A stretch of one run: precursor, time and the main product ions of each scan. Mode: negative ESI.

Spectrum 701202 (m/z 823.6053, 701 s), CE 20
Product m/z	relative abundance
823.6096	1000
787.6389	236
785.6220	223
783.5424	193
774.5955	220
727.1804	143
711.9117	147
113.0233	152
80.9170	365
61.9874	145

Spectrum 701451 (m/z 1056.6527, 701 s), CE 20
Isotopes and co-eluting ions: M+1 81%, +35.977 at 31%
Product m/z	relative abundance
996.6309	715
958.1617	436
892.6520	550
832.6273	1000
324.6987	395
298.1559	499
297.1568	681
244.9218	510
141.0173	398
61.9889	656

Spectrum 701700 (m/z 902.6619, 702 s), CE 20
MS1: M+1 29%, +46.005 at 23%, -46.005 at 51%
Product m/z	relative abundance
902.6723	102
842.6603	137
820.6582	97
820.5887	73
291.2007	204
183.1001	68
160.0224	96
143.9907	119
141.0159	1000
116.9693	119

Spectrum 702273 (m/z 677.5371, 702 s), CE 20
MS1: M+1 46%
Product m/z	relative abundance
596.1316	98
471.6563	105
419.0191	110
365.2658	101
269.2466	131
256.2341	221
255.2331	392
112.9855	1000
61.9883	123
59.0138	855

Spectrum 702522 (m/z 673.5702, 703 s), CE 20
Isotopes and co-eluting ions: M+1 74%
Product m/z	relative abundance
613.3600	93
583.0406	53
552.6979	109
339.1195	68
312.2897	56
176.9411	102
152.9980	53
122.8977	91
61.9887	1000
58.9624	55

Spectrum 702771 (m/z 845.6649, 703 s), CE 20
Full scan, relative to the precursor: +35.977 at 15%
Product m/z	relative abundance
819.5932	36
810.6400	59
786.6281	53
785.6520	129
772.6434	95
772.5852	140
771.6374	582
85.0088	37
61.9887	1000
59.0532	34

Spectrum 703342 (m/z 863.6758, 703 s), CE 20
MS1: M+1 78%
Product m/z	relative abundance
863.6788	155
790.6568	112
789.6472	1000
579.5530	43
551.3594	51
283.2641	104
222.9671	67
136.1095	53
107.9678	53
61.9878	141

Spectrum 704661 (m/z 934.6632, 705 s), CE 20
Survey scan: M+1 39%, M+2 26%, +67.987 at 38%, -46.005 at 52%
Product m/z	relative abundance
934.6639	1000
855.4326	42
777.0826	36
771.5708	55
770.5673	51
634.8093	41
368.4273	48
287.1423	40
158.9740	38
141.0178	44

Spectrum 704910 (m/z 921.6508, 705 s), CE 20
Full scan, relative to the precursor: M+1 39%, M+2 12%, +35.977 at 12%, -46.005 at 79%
Product m/z	relative abundance
921.6551	1000
766.8552	114
705.8534	90
551.3763	84
501.3071	79
365.8050	103
165.0198	111
137.9929	102
127.0518	135
54.8964	88

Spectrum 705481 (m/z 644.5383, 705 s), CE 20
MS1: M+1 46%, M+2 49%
Product m/z	relative abundance
644.5383	1000
608.5622	551
436.2864	931
423.7419	653
334.3115	406
308.3840	421
303.9459	497
225.1139	592
112.9859	737
61.9888	711

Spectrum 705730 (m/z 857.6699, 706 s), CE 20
Product m/z	relative abundance
798.6469	66
797.6544	75
790.6401	35
783.6356	340
684.5951	33
566.2654	31
365.2726	28
364.9542	29
326.7303	26
61.9886	1000

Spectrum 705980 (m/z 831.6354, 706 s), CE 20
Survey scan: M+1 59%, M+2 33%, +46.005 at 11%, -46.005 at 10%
Product m/z	relative abundance
831.6326	1000
795.6541	58
773.5895	57
758.6332	88
757.6200	579
505.2282	61
311.2957	54
89.0249	61
68.9964	55
61.9880	884

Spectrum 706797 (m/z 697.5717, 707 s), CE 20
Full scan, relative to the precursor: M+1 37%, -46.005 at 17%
Product m/z	relative abundance
697.5760	82
637.5964	100
626.4789	79
311.1669	97
256.2385	146
92.9124	72
61.9888	1000
59.0127	93
50.9509	106
41.9972	87

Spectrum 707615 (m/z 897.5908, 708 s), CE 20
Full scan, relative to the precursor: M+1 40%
Product m/z	relative abundance
824.6149	31
815.5446	65
682.4332	31
625.2411	36
589.5915	46
576.9276	50
524.1424	48
352.1889	42
112.9854	1000
61.9888	36

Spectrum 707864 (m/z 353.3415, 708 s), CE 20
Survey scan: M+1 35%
Product m/z	relative abundance
353.3425	1000
283.9939	43
265.2536	25
191.1084	30
183.7863	25
171.1380	39
129.0565	41
96.0537	30
75.0088	69
65.0013	25

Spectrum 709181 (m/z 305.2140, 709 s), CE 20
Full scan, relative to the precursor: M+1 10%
Product m/z	relative abundance
305.2151	1000
294.9618	32
158.9433	27
141.0155	150
116.9629	28
85.0279	41
79.9567	217
64.9704	29
63.9604	28
59.0139	328

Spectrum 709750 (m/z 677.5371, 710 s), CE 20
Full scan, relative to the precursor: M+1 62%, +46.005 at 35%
Product m/z	relative abundance
618.5769	99
616.6597	71
580.6162	109
394.3475	120
256.2334	156
255.2358	120
227.0152	74
83.0499	89
59.0136	1000
52.0406	80

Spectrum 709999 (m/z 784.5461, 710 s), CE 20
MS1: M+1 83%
Product m/z	relative abundance
703.5916	352
702.5472	619
655.7647	354
494.3294	456
327.2332	504
283.2457	306
281.2375	390
273.9379	532
119.0338	380
101.0623	1000

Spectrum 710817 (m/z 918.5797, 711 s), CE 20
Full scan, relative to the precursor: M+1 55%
Product m/z	relative abundance
858.6064	150
836.5786	616
826.6716	137
754.5801	499
748.5789	154
618.6849	135
118.9656	197
118.9237	1000
114.8403	184
61.9888	206

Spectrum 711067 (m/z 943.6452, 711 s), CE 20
Product m/z	relative abundance
883.6532	550
825.6644	293
823.6401	516
143.9905	786
141.0165	812
118.9232	840
117.0523	294
117.0184	1000
116.9728	377
116.9279	346

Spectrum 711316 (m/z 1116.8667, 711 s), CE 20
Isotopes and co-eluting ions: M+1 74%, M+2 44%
Product m/z	relative abundance
1116.8682	700
810.5676	47
512.4921	27
460.8066	34
441.9008	38
424.2146	27
317.0857	44
292.2023	43
291.1996	1000
166.1503	33

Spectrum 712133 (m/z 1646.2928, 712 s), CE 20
Product m/z	relative abundance
1646.2939	1000
1599.3676	79
914.1257	119
846.6400	142
820.6213	182
468.2739	65
441.2071	69
154.6314	57
86.2275	66
61.6595	85

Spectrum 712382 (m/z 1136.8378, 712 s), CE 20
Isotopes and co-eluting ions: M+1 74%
Product m/z	relative abundance
1136.8346	216
824.6687	24
754.5430	25
445.2675	38
439.4121	43
374.3875	29
346.7204	25
311.1676	1000
281.0742	36
209.8125	31

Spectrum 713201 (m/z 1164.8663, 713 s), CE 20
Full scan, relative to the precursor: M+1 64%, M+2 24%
Product m/z	relative abundance
1164.8671	364
1104.9163	131
1103.0977	60
1015.7856	72
824.6564	165
597.1502	112
521.8275	62
372.8426	61
339.2001	1000
330.7533	64

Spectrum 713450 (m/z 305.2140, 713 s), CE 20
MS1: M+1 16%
Product m/z	relative abundance
305.2147	1000
261.2116	47
231.2028	23
141.0167	245
98.0873	16
84.1080	21
79.9579	294
63.9632	34
59.0134	136
55.9727	17

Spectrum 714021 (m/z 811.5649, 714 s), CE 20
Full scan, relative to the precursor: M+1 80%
Product m/z	relative abundance
811.5622	366
729.5577	1000
362.2007	220
310.2827	242
292.0858	204
282.8190	245
281.2515	193
192.9435	211
112.9865	333
59.0131	207

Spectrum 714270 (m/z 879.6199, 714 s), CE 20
Product m/z	relative abundance
879.6185	1000
820.6248	558
798.6312	331
797.6567	289
697.3923	312
594.5718	227
343.0599	240
284.2699	253
283.2604	304
80.9166	303

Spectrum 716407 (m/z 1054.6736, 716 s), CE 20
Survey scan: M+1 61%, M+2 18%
Product m/z	relative abundance
1054.6814	369
995.6574	194
994.6516	1000
920.5879	134
890.6672	404
862.2256	128
830.6509	529
808.6636	387
617.8168	134
89.0217	152

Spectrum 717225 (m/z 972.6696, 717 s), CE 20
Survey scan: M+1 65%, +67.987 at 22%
Product m/z	relative abundance
972.6769	247
830.6339	212
808.6641	1000
800.6592	283
325.1810	213
307.2990	241
171.0647	676
162.9816	203
158.9746	454
145.0505	289

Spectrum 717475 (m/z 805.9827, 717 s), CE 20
Product m/z	relative abundance
805.9859	1000
646.6128	137
479.3409	181
478.3477	284
396.3868	124
283.2623	284
158.9741	168
100.9336	148
61.9878	347
59.0157	101

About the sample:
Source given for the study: Mesocricetus auratus
Instrument: Agilent 6545 QTOF
Sample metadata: material: Brain; chromatography: Reversed phase; Agilent InfinityLab Poroshell 120 EC-C18 (100 x 3mm,2.7um)
Study: Advanced Lipidomics Using UHPLC-ESI-QTOF-MS/MS Reveals Novel Lipids in Hibernating Syrian Hamsters
Repository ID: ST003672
